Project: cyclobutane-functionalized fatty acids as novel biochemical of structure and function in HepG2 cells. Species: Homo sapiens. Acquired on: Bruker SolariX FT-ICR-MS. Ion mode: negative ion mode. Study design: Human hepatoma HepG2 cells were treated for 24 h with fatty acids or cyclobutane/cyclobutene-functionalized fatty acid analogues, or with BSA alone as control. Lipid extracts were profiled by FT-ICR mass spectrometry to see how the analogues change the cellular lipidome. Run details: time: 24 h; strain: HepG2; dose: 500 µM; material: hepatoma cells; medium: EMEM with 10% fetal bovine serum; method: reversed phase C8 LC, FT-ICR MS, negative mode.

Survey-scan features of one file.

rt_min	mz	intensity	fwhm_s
7.46	671.067	1.4e5	8
10.94	449.144	4.6e5	16
11.46	449.144	4.6e5	15
11.61	459.196	1.4e5	15
12.70	421.150	1.6e5	11
12.72	431.179	4.2e5	9
12.72	499.164	3.6e5	13
12.73	448.168	1.7e5	12
14.03	265.146	1.3e5	18
16.15	450.256	1.6e5	14
16.27	792.519	3.2e5	15
16.29	219.174	2.3e5	5
16.29	833.588	1.6e5	5
16.30	299.199	3.8e5	4
16.32	793.523	1.9e5	15
16.32	500.271	1.9e5	10
16.33	341.267	2.4e5	10
16.36	219.174	4.1e5	5
16.40	299.199	9.8e5	13
16.40	599.399	3.1e5	8
16.40	297.241	1.7e5	11
16.48	600.403	1.4e5	12
16.54	299.200	8.9e5	4
16.55	639.429	9.2e5	10
16.55	339.230	4.1e5	5
16.58	385.234	1.3e5	7
16.63	339.230	7.3e5	7
16.63	679.458	4.8e5	5
17.34	857.651	1.5e5	7
17.42	325.272	2.2e5	13
17.46	538.306	1.5e5	18
17.57	807.574	3.1e5	34
17.58	453.275	3.9e5	12
17.63	452.272	1.6e6	12
17.72	359.232	1.4e5	11
17.79	653.288	1.5e5	14
17.87	325.272	3.6e5	11
17.94	491.288	3.3e5	11
18.00	478.287	1.5e6	12
18.08	301.215	2.6e5	19
18.12	827.083	1.3e5	17
18.19	599.309	2.0e5	12
18.28	444.293	2.9e5	10
18.33	443.290	8.1e5	12
18.60	375.271	1.4e5	13
18.72	395.291	2.5e5	11
18.76	504.196	1.7e5	13
18.82	425.264	1.4e5	9
19.16	303.230	1.6e5	8
19.28	540.311	1.5e5	8
19.30	541.325	4.8e5	23
19.33	540.331	1.4e5	22
19.36	540.322	1.8e6	22
19.39	480.303	2.0e6	11
19.39	160.107	1.4e5	9
19.42	480.310	1.6e5	13
19.64	506.317	2.0e5	11
19.66	566.336	7.5e5	25
19.69	301.251	1.7e5	12
19.75	255.231	4.9e5	7
19.82	511.465	1.3e5	9
19.87	827.082	1.3e5	31
20.02	563.494	1.8e5	9
20.05	281.246	7.5e5	4
20.06	806.551	1.5e5	48
20.16	792.519	3.0e5	37
20.18	465.298	1.9e5	11
20.22	854.506	1.4e5	4
20.31	857.651	2.1e5	60
20.37	793.523	2.0e5	73
20.45	403.302	1.5e5	15
20.69	804.555	1.8e5	53
20.81	808.577	2.5e5	30
20.82	831.637	1.5e5	6
20.84	806.551	1.5e5	95
20.90	502.310	1.7e5	21
20.97	501.306	4.1e5	17
21.07	833.588	2.8e5	88
21.10	858.655	1.3e5	10
21.28	567.526	3.4e5	6
21.30	283.262	8.6e5	7
21.40	832.585	5.0e5	82
21.45	874.556	1.5e5	27
21.46	846.563	1.9e5	40
21.49	806.571	1.6e6	154
21.52	858.599	1.9e5	113
21.63	297.277	1.9e5	5
21.64	821.553	1.3e5	31
21.67	297.277	5.7e5	4
21.72	297.277	1.3e6	3
21.78	298.281	5.8e5	4
21.82	297.277	4.9e6	5
21.90	297.277	1.1e7	5
21.90	198.528	4.4e5	4
21.91	298.281	2.5e6	3
21.93	595.544	7.3e5	6
21.94	596.542	1.7e5	11
21.96	198.528	7.0e5	6
21.96	617.537	2.4e5	12
21.96	297.789	1.8e5	9
21.97	297.278	1.5e7	8
21.97	595.556	1.2e7	9
21.97	1058.837	6.5e5	13
21.97	596.570	3.7e5	9
21.97	148.642	2.1e5	7
21.97	298.285	1.3e5	13
22.09	729.161	1.4e5	11
22.12	827.081	1.5e5	31
22.15	568.352	1.9e5	16
22.15	846.564	1.6e5	37
22.20	877.520	3.8e5	9
22.20	820.549	3.2e5	36
22.20	928.536	1.7e5	11
22.24	927.532	3.3e5	8
22.24	864.528	2.4e5	15
22.27	806.551	1.5e5	38
22.30	833.588	2.2e5	38
22.30	885.464	1.8e5	10
22.32	857.651	1.4e5	33
22.35	719.518	1.8e5	27
22.36	858.599	1.3e5	10
22.38	821.552	1.9e5	34
22.38	804.555	1.6e5	42
22.42	830.569	4.6e5	16
22.50	824.523	1.5e5	39
22.57	832.585	3.7e5	40
22.57	720.520	1.7e5	11
22.57	806.592	1.4e5	11
22.60	820.513	1.9e5	13
22.63	913.494	2.3e5	14
22.64	297.278	2.4e5	9
22.73	864.528	2.5e5	19
22.82	832.528	2.4e5	9
22.82	828.554	2.1e5	23
22.94	879.535	4.3e5	8
22.96	830.569	4.2e5	11
22.99	903.534	1.8e5	13
23.06	905.549	4.8e5	13
23.20	819.496	2.1e5	13
23.24	803.176	2.0e5	8
23.26	832.527	3.3e5	9
23.29	956.531	1.8e5	9
23.30	758.516	4.0e5	14
23.35	957.536	1.6e5	8
23.38	881.492	2.3e5	9
23.38	907.565	1.6e5	11
23.39	802.503	3.4e5	9
23.44	784.530	1.7e5	19
23.45	828.517	1.7e5	9
23.45	833.588	1.6e5	18
23.45	907.506	1.4e5	12
23.47	882.538	3.2e5	57
23.51	832.585	2.4e5	73
23.56	804.519	3.8e5	15
23.56	756.500	1.9e5	13
23.57	807.574	4.8e5	128
23.57	808.529	2.6e5	9
23.59	722.481	1.7e5	52
23.60	830.532	2.5e5	21
23.63	748.495	4.2e5	61
23.66	808.577	1.7e5	61
23.66	797.513	1.4e5	8
23.69	857.495	1.7e6	9
23.69	758.515	4.8e5	12
23.69	804.556	2.5e5	23
23.72	776.526	2.7e5	9
23.75	905.549	3.3e5	10
23.79	883.509	2.9e6	10
23.79	294.524	1.8e5	10
23.81	802.540	2.0e5	13
23.82	784.530	1.9e5	22
23.84	833.496	5.7e5	15
23.84	749.499	2.2e5	57
23.85	732.501	2.5e5	11
23.87	774.509	3.3e5	56
23.88	907.564	3.6e5	9
23.88	806.477	2.9e5	11
23.88	866.508	1.6e5	13
23.90	794.490	1.4e5	15
23.94	832.491	2.4e5	13
24.00	810.544	2.0e5	19
24.02	760.473	2.9e5	12
24.02	699.526	1.5e5	12
24.03	761.477	2.3e5	10
24.05	872.577	1.7e5	69
24.05	719.470	1.5e5	16
24.08	832.549	6.3e5	15
24.09	775.513	1.9e5	61
24.09	871.509	1.8e5	11
24.12	745.485	2.3e5	10
24.15	782.478	1.8e5	15
24.17	879.188	1.9e5	10
24.18	760.531	7.4e5	13
24.18	877.190	2.9e5	8
24.20	846.563	4.3e5	71
24.20	909.523	4.2e5	11
24.20	710.461	2.2e5	11
24.21	788.552	1.8e5	13
24.21	747.500	1.5e5	9
24.23	717.491	3.4e5	13
